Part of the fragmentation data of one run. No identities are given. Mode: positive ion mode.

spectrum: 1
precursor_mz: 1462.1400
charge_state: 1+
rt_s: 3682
peak_list:
  339.2822: 12
  392.2884: 47
  393.4020: 23
  589.6456: 12
  591.6870: 15
  730.7012: 62
  731.6660: 100
  732.6497: 54
  981.9655: 23
  983.0571: 35

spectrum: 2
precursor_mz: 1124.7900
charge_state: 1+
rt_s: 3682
peak_list:
  520.5280: 9
  522.4621: 100
  523.4084: 10
  858.9856: 9
  883.9590: 17
  887.0294: 11
  1048.9481: 14
  1066.9155: 16
  1106.9314: 23
  1107.9817: 78

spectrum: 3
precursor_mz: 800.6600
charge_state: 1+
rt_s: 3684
peak_list:
  184.0300: 30
  657.6637: 8
  658.7549: 14
  659.6482: 100
  660.4148: 4

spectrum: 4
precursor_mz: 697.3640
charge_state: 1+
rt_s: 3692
peak_list:
  305.3412: 10
  311.3417: 88
  312.3102: 16
  323.3491: 100
  340.0850: 28
  599.5995: 7
  660.7684: 9
  678.7507: 100
  679.7617: 72
  680.4312: 59

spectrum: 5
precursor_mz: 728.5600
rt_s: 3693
peak_list:
  339.3341: 24
  364.3005: 16
  365.3066: 6
  390.2831: 100
  391.0194: 6
  392.2938: 5
  587.5942: 3
  710.5917: 15

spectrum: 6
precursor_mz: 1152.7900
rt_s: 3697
peak_list:
  523.4672: 18
  648.7687: 36
  666.8353: 100
  810.9697: 19
  828.9000: 20
  991.0333: 21
  1075.1560: 21
  1095.1401: 18
  1123.3961: 24
  1134.5549: 20

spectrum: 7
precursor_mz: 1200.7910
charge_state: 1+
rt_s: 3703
peak_list:
  1038.8329: 100
  1039.8269: 39

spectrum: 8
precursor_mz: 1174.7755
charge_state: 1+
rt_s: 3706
peak_list:
  1012.8877: 100
  1013.8655: 31

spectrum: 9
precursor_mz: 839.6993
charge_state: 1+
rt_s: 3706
peak_list:
  184.0780: 70
  654.6566: 3
  656.7661: 6
  752.7731: 2
  762.6637: 3
  779.6853: 8
  780.6931: 100
  781.6567: 2
  792.6991: 6
  821.7827: 23

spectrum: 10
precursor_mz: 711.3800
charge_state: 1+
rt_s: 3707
peak_list:
  292.3061: 3
  319.3474: 20
  337.3085: 100
  339.9868: 25
  590.6406: 3
  591.6934: 4
  612.7245: 6
  613.6271: 3
  692.6750: 9
  694.2078: 71

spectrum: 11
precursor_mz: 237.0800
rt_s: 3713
peak_list:
  116.9678: 89
  134.9783: 10
  152.9889: 3
  195.0357: 100
  237.0828: 6

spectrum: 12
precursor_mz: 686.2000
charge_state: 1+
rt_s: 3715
peak_list:
  149.0445: 50
  221.0839: 48
  225.0425: 46
  341.0165: 46
  355.0692: 55
  357.0667: 58
  359.0276: 90
  360.0280: 54
  361.0250: 100
  431.0857: 47

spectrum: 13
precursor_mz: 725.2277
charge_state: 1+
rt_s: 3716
peak_list:
  364.2813: 26
  386.3485: 11
  390.2473: 8
  459.2701: 8
  627.6995: 16
  666.4794: 16
  681.5626: 100
  682.5679: 51
  706.7971: 21
  707.6750: 28

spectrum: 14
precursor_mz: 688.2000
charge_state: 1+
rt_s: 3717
peak_list:
  149.0445: 38
  221.0840: 30
  343.0147: 46
  357.0668: 54
  359.0318: 34
  360.0284: 35
  361.0252: 100
  362.0256: 39
  363.0227: 41
  431.0861: 32

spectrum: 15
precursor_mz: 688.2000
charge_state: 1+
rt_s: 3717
peak_list:
  343.0730: 16
  345.0691: 8
  357.1260: 21
  358.1239: 8
  359.1611: 9
  429.1404: 17
  430.1945: 26
  431.1732: 100
  432.1602: 60
  433.1422: 83

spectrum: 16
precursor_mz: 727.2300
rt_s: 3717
peak_list:
  363.3303: 24
  364.3251: 100
  365.3019: 23
  390.3137: 22
  391.3947: 6
  667.5713: 6
  683.6188: 9
  684.5564: 6
  708.6257: 17
  709.6729: 17

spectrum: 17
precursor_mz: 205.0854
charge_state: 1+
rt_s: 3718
peak_list:
  121.0996: 2
  135.1210: 19
  146.1792: 3
  147.1524: 7
  148.8711: 100
  162.1967: 5
  163.1832: 27
  164.1458: 45

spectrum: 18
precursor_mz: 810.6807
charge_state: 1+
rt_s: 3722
peak_list:
  120.9657: 5
  146.9814: 50
  184.0728: 100
  207.9976: 32
  264.2680: 10
  603.5327: 8
  605.5474: 14
  626.5825: 9
  627.5889: 63
  751.5864: 22

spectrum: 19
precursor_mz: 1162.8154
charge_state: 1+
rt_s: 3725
peak_list:
  313.2896: 42
  352.1918: 45
  658.8678: 38
  674.7985: 39
  675.8629: 72
  676.8051: 33
  838.7313: 35
  1000.9139: 44
  1001.8243: 65
  1144.9648: 100

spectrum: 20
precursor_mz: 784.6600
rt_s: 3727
peak_list:
  364.2878: 20
  365.3213: 25
  390.3262: 34
  391.3328: 51
  392.3388: 30
  394.3899: 18
  419.3685: 17
  420.4015: 21
  643.6635: 100
  766.7202: 79

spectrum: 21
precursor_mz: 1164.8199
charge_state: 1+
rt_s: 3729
peak_list:
  603.3718: 50
  693.5369: 50
  760.6986: 65
  844.6729: 70
  977.9720: 50
  1002.9700: 95
  1023.1454: 53
  1130.1512: 82
  1146.5343: 87
  1147.2388: 100

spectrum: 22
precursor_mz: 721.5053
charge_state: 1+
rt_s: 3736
peak_list:
  184.0223: 100
  184.9807: 6
  579.6498: 11
  580.6906: 23
  643.7600: 6
  660.5934: 5
  661.6754: 9
  702.7006: 17
  703.7506: 31
  704.6749: 5

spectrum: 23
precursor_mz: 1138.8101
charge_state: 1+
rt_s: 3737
peak_list:
  368.1072: 27
  632.8181: 26
  652.8519: 40
  881.6407: 35
  890.8958: 24
  942.8363: 25
  1003.9497: 25
  1006.3795: 27
  1078.7356: 44
  1121.2346: 100

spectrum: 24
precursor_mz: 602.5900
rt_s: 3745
peak_list:
  252.2678: 12
  264.2678: 100
  282.2784: 20
  584.5745: 3
  602.5844: 5

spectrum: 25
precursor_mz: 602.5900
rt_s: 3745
peak_list:
  264.3191: 77
  265.2873: 4
  282.3389: 7
  338.3878: 3
  572.6642: 15
  584.0338: 3
  584.7047: 100
  585.8260: 2

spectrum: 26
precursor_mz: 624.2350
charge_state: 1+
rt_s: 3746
peak_list:
  149.0445: 50
  167.0550: 18
  221.0839: 100
  225.0424: 88
  239.0944: 63
  281.0504: 23
  295.1026: 38
  299.0610: 41
  355.0690: 8
  369.1210: 12

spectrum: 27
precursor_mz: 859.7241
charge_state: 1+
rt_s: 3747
peak_list:
  184.0335: 100
  184.8054: 4
  674.7671: 12
  841.8369: 17

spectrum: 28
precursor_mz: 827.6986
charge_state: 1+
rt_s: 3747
peak_list:
  184.0290: 100
  686.7084: 16
  768.7584: 2
  809.7690: 27
  827.7086: 5

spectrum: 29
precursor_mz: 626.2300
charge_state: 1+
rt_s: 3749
peak_list:
  149.0445: 58
  221.0838: 100
  222.0838: 26
  223.0803: 37
  225.0423: 85
  227.0386: 32
  239.0943: 56
  295.1026: 29
  297.0997: 26
  299.0607: 27

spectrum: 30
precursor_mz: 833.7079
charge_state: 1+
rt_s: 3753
peak_list:
  184.0229: 100
  185.0365: 15
  651.7247: 2
  693.7605: 2
  747.5466: 30
  775.6150: 9
  791.6364: 2
  816.8164: 12

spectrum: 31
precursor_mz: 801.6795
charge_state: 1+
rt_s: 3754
peak_list:
  184.0339: 100
  184.9968: 14
  659.6813: 3
  660.6718: 6
  661.6644: 44
  678.6932: 2
  759.6146: 5
  784.7726: 26

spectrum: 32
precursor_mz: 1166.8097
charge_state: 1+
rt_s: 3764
peak_list:
  566.2777: 19
  680.9744: 18
  796.5278: 21
  826.6689: 20
  880.4773: 17
  1033.9189: 19
  1055.8821: 21
  1080.7942: 20
  1124.9495: 24
  1148.9810: 100

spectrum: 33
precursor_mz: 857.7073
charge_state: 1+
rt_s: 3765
peak_list:
  184.0964: 100
  672.7295: 7
  674.7178: 3
  770.5133: 3
  797.7710: 10
  798.7468: 46
  799.6675: 4
  839.7799: 48
  840.5590: 4

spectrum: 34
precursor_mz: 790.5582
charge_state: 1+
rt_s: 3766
peak_list:
  124.9996: 2
  146.9813: 7
  184.0728: 100
  185.0765: 23
  186.0769: 8
  606.5502: 3
  650.6401: 3
  667.6176: 37

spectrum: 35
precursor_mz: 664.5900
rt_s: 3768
peak_list:
  339.3012: 13
  365.3246: 15
  551.3893: 3
  552.3958: 13
  607.5406: 14
  608.4451: 100
  609.2166: 5
  629.6175: 58
  646.6838: 14
  647.6324: 47

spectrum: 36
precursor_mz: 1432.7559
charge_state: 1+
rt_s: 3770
peak_list:
  607.0710: 23
  729.7139: 54
  1066.9293: 100
  1103.8987: 26
  1229.6693: 65
  1314.0020: 23
  1334.3975: 29
  1374.3184: 32
  1414.1650: 53
  1415.6995: 56

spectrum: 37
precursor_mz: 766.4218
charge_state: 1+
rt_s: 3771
peak_list:
  294.3351: 18
  295.2516: 16
  586.6906: 13
  625.6798: 42
  641.6870: 100
  642.7153: 58
  707.7026: 34
  723.6150: 73
  748.7820: 12
  749.5822: 27

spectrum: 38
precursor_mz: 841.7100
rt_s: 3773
peak_list:
  184.0411: 100
  634.6602: 3
  656.6783: 20
  754.6663: 3
  756.6865: 3
  781.8630: 2
  782.6809: 12
  783.6930: 6
  794.7008: 3
  823.7896: 15

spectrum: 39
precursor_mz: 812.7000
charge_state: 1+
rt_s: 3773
peak_list:
  95.0852: 3
  110.0211: 3
  120.9659: 15
  124.9995: 4
  146.9818: 2
  184.0729: 100
  207.9976: 47
  605.5479: 6

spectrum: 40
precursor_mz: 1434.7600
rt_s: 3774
peak_list:
  683.6981: 71
  981.1804: 56
  1085.0634: 44
  1177.6874: 58
  1187.8507: 84
  1287.4226: 100
  1316.5042: 47
  1350.0516: 54
  1390.9840: 98
  1406.2566: 74

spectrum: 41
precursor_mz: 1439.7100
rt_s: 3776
peak_list:
  725.7290: 49
  811.7311: 46
  878.8160: 56
  1098.7546: 42
  1183.1550: 61
  1310.2562: 68
  1331.7112: 48
  1343.1716: 53
  1409.7913: 100
  1421.2432: 84

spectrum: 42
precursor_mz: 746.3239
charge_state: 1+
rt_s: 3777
peak_list:
  184.0206: 27
  604.6259: 7
  605.6045: 100
  606.6294: 2
  727.6925: 3
  728.7061: 4

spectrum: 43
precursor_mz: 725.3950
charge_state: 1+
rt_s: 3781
peak_list:
  333.3687: 24
  340.0046: 23
  350.7963: 6
  351.4166: 100
  707.0494: 4
  708.3473: 53

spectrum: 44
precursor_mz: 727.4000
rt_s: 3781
peak_list:
  333.3941: 20
  334.3657: 14
  335.3774: 13
  340.0714: 20
  342.0138: 18
  351.3789: 100
  352.3554: 71
  353.3811: 44
  709.3677: 51
  710.4738: 77

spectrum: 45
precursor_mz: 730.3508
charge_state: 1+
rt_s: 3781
peak_list:
  95.0855: 4
  121.1011: 4
  135.1164: 5
  184.0730: 12
  294.3154: 7
  339.2887: 100
  340.2908: 6
  367.3199: 23
  392.2919: 16
  730.3497: 23

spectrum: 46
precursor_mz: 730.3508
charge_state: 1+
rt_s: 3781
peak_list:
  339.3342: 21
  340.3519: 4
  364.2611: 20
  367.3409: 7
  390.3399: 12
  391.3431: 16
  392.3249: 100
  589.5984: 3
  711.7734: 5
  712.6338: 21

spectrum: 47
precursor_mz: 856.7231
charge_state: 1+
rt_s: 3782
peak_list:
  184.0188: 11
  671.7670: 7
  673.7673: 3
  694.7118: 100
  695.6274: 3
  769.5040: 7
  770.6157: 3
  796.7820: 4
  797.6945: 31
  838.7306: 8

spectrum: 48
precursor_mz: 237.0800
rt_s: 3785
peak_list:
  116.9679: 49
  134.9783: 7
  152.9889: 2
  195.0358: 100
  237.0827: 15

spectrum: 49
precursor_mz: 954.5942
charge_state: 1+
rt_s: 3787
peak_list:
  847.5969: 49
  853.6912: 79
  867.6545: 47
  869.7170: 61
  877.7063: 42
  894.8059: 100
  907.8201: 32
  936.1294: 58
  937.0219: 86
  937.8051: 27

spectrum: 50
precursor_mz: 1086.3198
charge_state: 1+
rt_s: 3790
peak_list:
  355.1214: 49
  459.4013: 86
  482.3640: 56
  483.3343: 56
  746.6290: 56
  747.5502: 100
  1001.8961: 59
  1025.9482: 50
  1068.1224: 94
  1069.0642: 74

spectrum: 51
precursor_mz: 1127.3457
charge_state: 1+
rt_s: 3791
peak_list:
  543.4976: 30
  749.6558: 28
  816.5563: 36
  927.8597: 27
  1043.7576: 28
  1068.6738: 35
  1093.3873: 25
  1099.2245: 26
  1110.0214: 56
  1111.0110: 100

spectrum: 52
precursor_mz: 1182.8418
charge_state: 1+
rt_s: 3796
peak_list:
  408.2212: 18
  696.8456: 51
  814.7812: 19
  820.6057: 29
  1021.0577: 32
  1097.8947: 54
  1123.1449: 63
  1151.8206: 27
  1164.9692: 100
  1165.8232: 25

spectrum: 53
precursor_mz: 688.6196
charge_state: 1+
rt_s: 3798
peak_list:
  670.7540: 100

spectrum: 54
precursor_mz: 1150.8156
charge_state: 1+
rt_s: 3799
peak_list:
  521.3248: 65
  547.2574: 35
  548.4445: 85
  664.8635: 50
  802.7227: 41
  988.9637: 36
  1066.0529: 40
  1092.8799: 36
  1133.0425: 100
  1134.2220: 36

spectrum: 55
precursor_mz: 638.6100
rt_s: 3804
peak_list:
  283.2414: 8
  311.3524: 8
  337.3439: 9
  339.3756: 22
  341.3252: 73
  602.7330: 7
  603.6124: 34
  619.6025: 7
  620.6741: 100
  621.6385: 37

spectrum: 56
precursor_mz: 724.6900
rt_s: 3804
peak_list:
  333.4140: 19
  340.0540: 17
  351.3873: 62
  364.3411: 33
  666.7233: 52
  681.5878: 100
  682.6387: 23
  706.7635: 51
  707.6438: 36
  708.4906: 47

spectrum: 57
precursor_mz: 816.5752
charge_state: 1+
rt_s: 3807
peak_list:
  184.0087: 24
  185.0220: 4
  631.6367: 100
  632.4716: 3
  675.6857: 13
  798.7823: 4

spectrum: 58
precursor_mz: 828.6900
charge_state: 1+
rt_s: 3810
peak_list:
  184.0010: 100
  185.0405: 13
  576.5085: 7
  643.6519: 42
  686.6973: 8
  687.6959: 39
  741.3218: 11
  769.7119: 18
  785.7935: 9
  810.8024: 55

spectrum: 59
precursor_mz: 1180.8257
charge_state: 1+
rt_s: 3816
peak_list:
  522.3979: 43
  746.8093: 31
  813.9226: 37
  823.9851: 30
  844.5670: 33
  1034.4243: 29
  1095.9257: 69
  1123.0415: 70
  1132.7048: 29
  1163.0221: 100

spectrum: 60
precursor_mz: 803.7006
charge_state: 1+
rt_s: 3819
peak_list:
  184.0363: 100
  184.8799: 7
  618.7504: 3
  662.8300: 2
  760.7908: 6
  785.8787: 14
  803.7003: 37

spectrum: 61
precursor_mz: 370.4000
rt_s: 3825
peak_list:
  195.0275: 5
  216.2305: 2
  295.0796: 4
  310.3605: 2
  329.0892: 11
  338.3813: 100
  339.3491: 17
  340.4205: 3
  352.3938: 93
  353.2151: 11

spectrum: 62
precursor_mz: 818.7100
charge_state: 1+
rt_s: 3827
peak_list:
  124.9996: 4
  184.0731: 100
  185.0768: 31
  186.0775: 21
  187.0811: 2

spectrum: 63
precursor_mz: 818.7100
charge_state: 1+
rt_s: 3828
peak_list:
  184.0111: 82
  184.9970: 29
  185.9906: 17
  631.6901: 4
  632.8625: 7
  633.6339: 100
  677.6875: 3
  759.5659: 4
  775.7632: 4
  800.7944: 32

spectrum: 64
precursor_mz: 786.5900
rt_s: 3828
peak_list:
  184.0293: 88
  365.3014: 13
  390.3049: 24
  391.3107: 28
  392.3368: 47
  393.3275: 59
  394.3286: 44
  395.3718: 17
  645.7083: 100
  768.7310: 34

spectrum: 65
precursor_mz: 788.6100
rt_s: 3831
peak_list:
  184.0329: 65
  185.0865: 3
  603.6030: 100
  647.6967: 24
  769.8148: 2
  770.8020: 7

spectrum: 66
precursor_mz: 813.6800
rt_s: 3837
peak_list:
  184.0660: 100
  208.0032: 14
  392.4283: 3
  606.6912: 16
  628.6261: 11
  672.7917: 8
  715.6968: 7
  726.6132: 17
  754.7985: 5
  795.8015: 32

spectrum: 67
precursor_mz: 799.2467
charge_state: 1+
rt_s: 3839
peak_list:
  106.8869: 3
  134.9141: 4
  184.0728: 100
  185.0767: 11
  264.2640: 5
  266.8762: 4
  311.0620: 9
  434.3771: 3
  579.5432: 4
  701.5640: 4

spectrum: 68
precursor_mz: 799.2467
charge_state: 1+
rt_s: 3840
peak_list:
  184.0102: 67
  547.3616: 47
  657.8229: 22
  658.7212: 95
  739.1647: 25
  739.8073: 100
  740.6510: 67
  741.7670: 23
  780.8418: 37
  781.7418: 72

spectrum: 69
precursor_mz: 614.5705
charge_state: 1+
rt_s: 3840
peak_list:
  118.1224: 7
  264.2677: 13
  292.2990: 9
  357.0667: 4
  392.3851: 3
  483.5324: 4
  496.5439: 20
  497.5474: 100
  551.5984: 4
  558.4148: 4

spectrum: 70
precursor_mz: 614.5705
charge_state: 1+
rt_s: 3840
peak_list:
  264.2404: 6
  313.2650: 15
  341.2898: 22
  357.0792: 5
  483.7367: 5
  497.6003: 100
  551.7398: 10
  579.5732: 40
  596.4095: 10
  597.4913: 21

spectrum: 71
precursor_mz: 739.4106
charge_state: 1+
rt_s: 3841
peak_list:
  340.0130: 20
  347.3570: 25
  365.3804: 100
  608.7137: 2
  614.9102: 2
  695.5784: 2
  704.6066: 2
  720.8669: 8
  721.8077: 13
  722.5363: 38

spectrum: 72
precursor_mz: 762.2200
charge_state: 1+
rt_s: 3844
peak_list:
  149.0446: 29
  184.0729: 100
  185.0767: 13
  281.0501: 13
  283.0478: 16
  299.0610: 20
  300.0623: 13
  301.0582: 26
  361.0251: 21
  417.0340: 14

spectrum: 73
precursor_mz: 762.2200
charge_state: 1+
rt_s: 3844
peak_list:
  184.0181: 38
  281.0081: 55
  282.0277: 42
  283.0308: 84
  431.0985: 59
  432.0965: 30
  433.1304: 38
  505.1601: 80
  506.1576: 52
  507.1275: 100

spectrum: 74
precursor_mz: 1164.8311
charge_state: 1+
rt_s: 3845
peak_list:
  659.6342: 35
  660.9473: 64
  661.7424: 25
  677.8607: 55
  822.9493: 23
  935.2859: 23
  1001.7458: 23
  1002.9302: 71
  1105.1234: 42
  1147.2075: 100

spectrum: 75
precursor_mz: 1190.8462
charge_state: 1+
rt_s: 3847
peak_list:
  587.5715: 30
  718.2946: 14
  836.7705: 15
  856.8284: 16
  1027.1310: 13
  1028.9106: 100
  1029.9673: 69
  1084.9829: 12
  1130.9885: 44
  1173.4445: 32

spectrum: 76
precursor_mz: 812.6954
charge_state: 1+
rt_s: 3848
peak_list:
  95.0854: 2
  110.0209: 3
  120.9656: 12
  124.9995: 3
  184.0727: 100
  207.9973: 83
  605.5475: 22
  627.5311: 9

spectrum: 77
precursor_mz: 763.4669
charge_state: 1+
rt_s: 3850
peak_list:
  283.0533: 9
  322.0281: 25
  389.4750: 14
  390.4661: 40
  407.5023: 37
  408.4648: 100
  507.2072: 12
  745.9037: 8
  746.9174: 21
  747.5388: 29

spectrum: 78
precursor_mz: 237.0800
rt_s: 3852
peak_list:
  116.9678: 49
  134.9783: 8
  195.0357: 100
  237.0826: 15

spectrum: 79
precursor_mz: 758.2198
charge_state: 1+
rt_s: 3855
peak_list:
  149.0445: 44
  184.0728: 100
  221.0838: 24
  225.0423: 22
  281.0504: 44
  299.0609: 71
  341.0168: 23
  355.0690: 29
  359.0276: 52
  415.0354: 35

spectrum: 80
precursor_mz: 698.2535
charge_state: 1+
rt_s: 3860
peak_list:
  149.0446: 61
  167.0551: 23
  221.0841: 100
  225.0426: 87
  239.0946: 62
  281.0506: 30
  295.1028: 42
  299.0612: 52
  355.0695: 11
  369.1215: 19

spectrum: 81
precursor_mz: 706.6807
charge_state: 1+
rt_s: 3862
peak_list:
  153.9655: 2
  184.0728: 100
  245.1947: 2
  264.2680: 8
  265.2731: 3
  580.3591: 3
  640.8596: 2

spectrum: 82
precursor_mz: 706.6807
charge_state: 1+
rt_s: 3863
peak_list:
  184.0769: 22
  565.6567: 7
  579.5135: 11
  580.4552: 17
  630.7445: 70
  646.3195: 6
  648.6508: 100
  687.7128: 8
  688.7728: 25
  689.7371: 8

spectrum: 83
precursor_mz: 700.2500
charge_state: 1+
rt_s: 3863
peak_list:
  149.0444: 86
  167.0549: 27
  221.0838: 100
  223.0801: 33
  225.0423: 98
  227.0385: 32
  239.0943: 64
  295.1025: 31
  299.0608: 40
  301.0578: 27

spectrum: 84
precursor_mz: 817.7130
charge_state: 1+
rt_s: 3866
peak_list:
  184.0493: 100
  184.8794: 8
  632.6801: 15
  799.8054: 14

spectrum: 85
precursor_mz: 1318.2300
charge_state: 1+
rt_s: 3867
peak_list:
  469.0463: 38
  670.7896: 52
  718.5409: 56
  781.6631: 43
  797.4822: 49
  979.8873: 38
  1258.2661: 100
  1300.2622: 37
  1301.1561: 58
  1309.4521: 46

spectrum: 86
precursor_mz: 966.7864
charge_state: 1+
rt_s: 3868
peak_list:
  282.2385: 51
  308.2675: 100
  310.2308: 6
  530.5557: 7
  881.7461: 13
  903.2484: 15
  904.1998: 16
  906.8286: 6
  948.9580: 29
  949.7551: 21

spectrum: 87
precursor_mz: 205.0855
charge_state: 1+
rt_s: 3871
peak_list:
  95.0001: 4
  117.1056: 4
  144.1758: 9
  149.1162: 100
  157.0626: 12
  161.1631: 7
  163.1266: 41
  164.0354: 51
  187.0938: 60
  188.0717: 35

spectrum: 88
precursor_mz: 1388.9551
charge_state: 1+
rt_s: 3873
peak_list:
  542.2959: 15
  573.6012: 18
  825.5604: 48
  843.5343: 100
  869.5713: 17
  871.6523: 30
  1024.8812: 17
  1135.8962: 43
  1163.2395: 14
  1371.1719: 20

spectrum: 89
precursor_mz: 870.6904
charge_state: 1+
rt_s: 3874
peak_list:
  184.0003: 100
  606.5615: 4
  685.6908: 83
  785.7183: 3
  790.5674: 3
  807.5905: 4
  810.6733: 3
  811.8298: 4
  852.8970: 9
  853.7594: 4

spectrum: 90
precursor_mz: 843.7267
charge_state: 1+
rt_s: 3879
peak_list:
  183.9938: 100
  185.1154: 4
  657.7054: 9
  658.6323: 83
  783.8212: 3
  784.7574: 2
  825.7301: 23
  843.7301: 20

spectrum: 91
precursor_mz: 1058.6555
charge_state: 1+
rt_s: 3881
peak_list:
  606.7076: 20
  751.9419: 21
  806.5902: 26
  973.2069: 35
  998.8657: 66
  999.8007: 28
  1000.8022: 21
  1023.9823: 22
  1040.5588: 100
  1041.3348: 56

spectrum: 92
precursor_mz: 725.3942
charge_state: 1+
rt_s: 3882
peak_list:
  351.3913: 20
  431.4087: 15
  613.5265: 10
  666.6149: 8
  669.5822: 100
  681.5852: 16
  682.6179: 8
  706.7729: 6
  707.8679: 15
  708.5846: 9

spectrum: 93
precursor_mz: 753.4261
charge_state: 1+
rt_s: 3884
peak_list:
  339.9478: 18
  361.3450: 33
  379.3329: 100
  379.9398: 3
  390.2888: 3
  391.2625: 4
  697.5261: 6
  710.5735: 2
  734.9248: 4
  736.2871: 44

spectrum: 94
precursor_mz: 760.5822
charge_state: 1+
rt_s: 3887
peak_list:
  184.0604: 100
  280.9958: 3
  504.2295: 3
  505.2036: 4
  619.6749: 6
  742.7914: 5
  743.6532: 3

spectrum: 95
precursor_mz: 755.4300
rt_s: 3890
peak_list:
  339.9781: 20
  341.0043: 13
  342.0188: 16
  361.3845: 43
  363.3475: 25
  379.3914: 100
  380.3768: 69
  381.3864: 80
  737.7052: 32
  738.4374: 84

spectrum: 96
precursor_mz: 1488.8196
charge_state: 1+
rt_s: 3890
peak_list:
  813.8685: 44
  898.5691: 64
  1195.4056: 41
  1233.2898: 39
  1339.2749: 41
  1344.9916: 52
  1403.9980: 93
  1462.4139: 56
  1470.7213: 54
  1471.4218: 100

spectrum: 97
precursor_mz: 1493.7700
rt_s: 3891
peak_list:
  574.0884: 43
  852.9399: 56
  872.6281: 37
  875.6139: 100
  1159.7960: 45
  1324.7466: 49
  1408.5999: 62
  1432.1127: 64
  1434.2825: 47
  1450.6273: 36

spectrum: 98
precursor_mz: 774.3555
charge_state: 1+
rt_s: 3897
peak_list:
  124.9993: 2
  184.0727: 100
  185.0763: 3
  339.2881: 2
  521.2589: 3
  633.5810: 2

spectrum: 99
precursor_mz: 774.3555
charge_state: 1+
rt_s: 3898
peak_list:
  184.0670: 100
  339.4030: 18
  436.4543: 12
  632.7029: 25
  633.7373: 81
  713.8284: 24
  716.7605: 13
  731.6284: 63
  755.8800: 60
  756.8469: 43

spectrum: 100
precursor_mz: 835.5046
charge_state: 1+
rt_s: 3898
peak_list:
  146.9813: 19
  184.0726: 8
  264.2678: 14
  265.2709: 6
  292.2989: 6
  464.2202: 5
  652.5980: 100
  747.4848: 6
  748.4932: 62
  776.5914: 30

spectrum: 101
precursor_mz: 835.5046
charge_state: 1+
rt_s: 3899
peak_list:
  436.5040: 3
  561.6370: 3
  652.7367: 5
  654.8655: 3
  655.7084: 8
  673.7947: 4
  747.5101: 6
  748.5699: 38
  776.6202: 100
  817.9825: 5

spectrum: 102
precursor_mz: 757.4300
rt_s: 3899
peak_list:
  365.2926: 19
  380.3593: 41
  381.4556: 66
  393.3225: 23
  505.3576: 20
  672.8431: 54
  697.7466: 27
  698.6240: 42
  739.5089: 100
  740.5281: 62

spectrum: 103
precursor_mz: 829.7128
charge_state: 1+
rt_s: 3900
peak_list:
  184.0391: 100
  185.0532: 16
  645.6360: 19
  688.7841: 4
  689.7390: 37
  753.4087: 3
  770.6298: 3
  787.7871: 2
  812.7770: 42
  813.7443: 4

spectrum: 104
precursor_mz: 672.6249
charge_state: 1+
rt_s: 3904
peak_list:
  654.7537: 100

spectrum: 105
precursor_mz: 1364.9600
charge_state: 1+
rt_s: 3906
peak_list:
  816.5978: 44
  844.5696: 26
  845.4019: 100
  1203.1041: 35
  1279.8007: 43
  1305.3782: 35
  1345.2985: 34
  1346.1024: 27
  1347.3960: 91
  1348.2921: 43

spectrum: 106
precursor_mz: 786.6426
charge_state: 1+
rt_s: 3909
peak_list:
  95.0853: 2
  97.1010: 2
  124.9995: 2
  184.0728: 100
  266.2835: 3
  294.3145: 3
  364.2600: 5
  392.2914: 6
  395.3511: 34
  423.3822: 32

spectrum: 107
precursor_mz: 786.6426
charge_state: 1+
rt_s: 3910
peak_list:
  184.1041: 23
  266.2861: 5
  364.3171: 82
  365.1996: 2
  392.3502: 100
  393.2943: 3
  395.4137: 32
  423.4467: 38
  645.7064: 3
  768.7229: 35

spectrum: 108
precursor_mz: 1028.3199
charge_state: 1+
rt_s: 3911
peak_list:
  106.8854: 5
  196.8892: 6
  237.0783: 100
  238.0791: 25
  239.0752: 13
  311.0972: 6
  312.0947: 4
  491.6830: 4
  682.0645: 4
  778.8422: 5

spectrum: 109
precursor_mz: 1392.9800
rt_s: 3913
peak_list:
  799.5286: 59
  800.5417: 42
  817.6167: 79
  818.4834: 63
  845.6279: 30
  846.6045: 38
  853.5349: 62
  854.5680: 58
  871.6199: 66
  872.5938: 100

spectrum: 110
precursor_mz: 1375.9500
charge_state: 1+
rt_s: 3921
peak_list:
  499.3510: 34
  798.8628: 40
  855.6669: 49
  926.0221: 35
  1277.8901: 34
  1290.8949: 36
  1318.5604: 40
  1330.2062: 49
  1340.2015: 36
  1358.0426: 100

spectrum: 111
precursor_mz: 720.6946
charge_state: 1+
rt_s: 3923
peak_list:
  184.0419: 27
  451.3177: 12
  577.4923: 8
  579.6342: 29
  594.5560: 8
  644.7761: 10
  662.7078: 21
  685.7424: 8
  702.7559: 100
  703.7852: 26

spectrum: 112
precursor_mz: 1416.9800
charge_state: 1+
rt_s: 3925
peak_list:
  547.5970: 14
  575.6963: 13
  717.5895: 8
  825.5400: 56
  843.5302: 100
  844.5457: 7
  853.5298: 54
  870.6917: 5
  871.6381: 100
  1163.8644: 8

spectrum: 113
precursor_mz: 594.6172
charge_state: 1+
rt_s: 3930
peak_list:
  239.2216: 48
  267.2554: 99
  295.3230: 98
  300.3222: 13
  310.3509: 23
  323.3640: 67
  328.3950: 26
  559.6366: 14
  576.7252: 100
  577.6681: 51

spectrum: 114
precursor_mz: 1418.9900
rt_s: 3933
peak_list:
  576.5674: 12
  825.4802: 63
  826.4917: 64
  843.5212: 83
  844.4917: 100
  853.5558: 35
  854.5583: 47
  871.5042: 69
  872.5458: 84
  1164.8583: 18

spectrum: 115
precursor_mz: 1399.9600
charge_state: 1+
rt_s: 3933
peak_list:
  576.6514: 54
  822.5228: 32
  823.6295: 46
  824.5104: 71
  825.6735: 34
  849.6963: 24
  850.5460: 25
  851.5767: 100
  852.6007: 49
  853.6444: 40

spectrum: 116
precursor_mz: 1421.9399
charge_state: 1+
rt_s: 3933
peak_list:
  95.0854: 6
  121.1009: 4
  135.1165: 4
  237.2205: 6
  256.9580: 11
  274.9687: 100
  547.4713: 14
  573.4868: 33
  575.5019: 34
  601.5180: 13

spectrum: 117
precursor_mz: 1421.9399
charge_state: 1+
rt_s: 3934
peak_list:
  547.5233: 12
  573.5988: 33
  575.5745: 34
  601.5778: 14
  821.5170: 34
  829.5151: 4
  831.6576: 5
  847.5338: 100
  849.5143: 97
  875.5582: 42

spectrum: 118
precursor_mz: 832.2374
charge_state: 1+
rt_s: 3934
peak_list:
  149.0445: 89
  184.0729: 43
  221.0839: 74
  225.0424: 51
  239.0944: 45
  281.0504: 56
  285.0089: 93
  299.0610: 100
  355.0692: 86
  359.0276: 51

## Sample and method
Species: Homo sapiens
Acquired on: LTQ Orbitrap Velos
Sample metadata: treatment: mock infection; material: primary human airway epithelial cells; time: 36 h; method: lipidomics, positive mode, LTQ Orbitrap Velos, HSS T3 column; extract: MPLEx chloroform/methanol, organic phase
Study: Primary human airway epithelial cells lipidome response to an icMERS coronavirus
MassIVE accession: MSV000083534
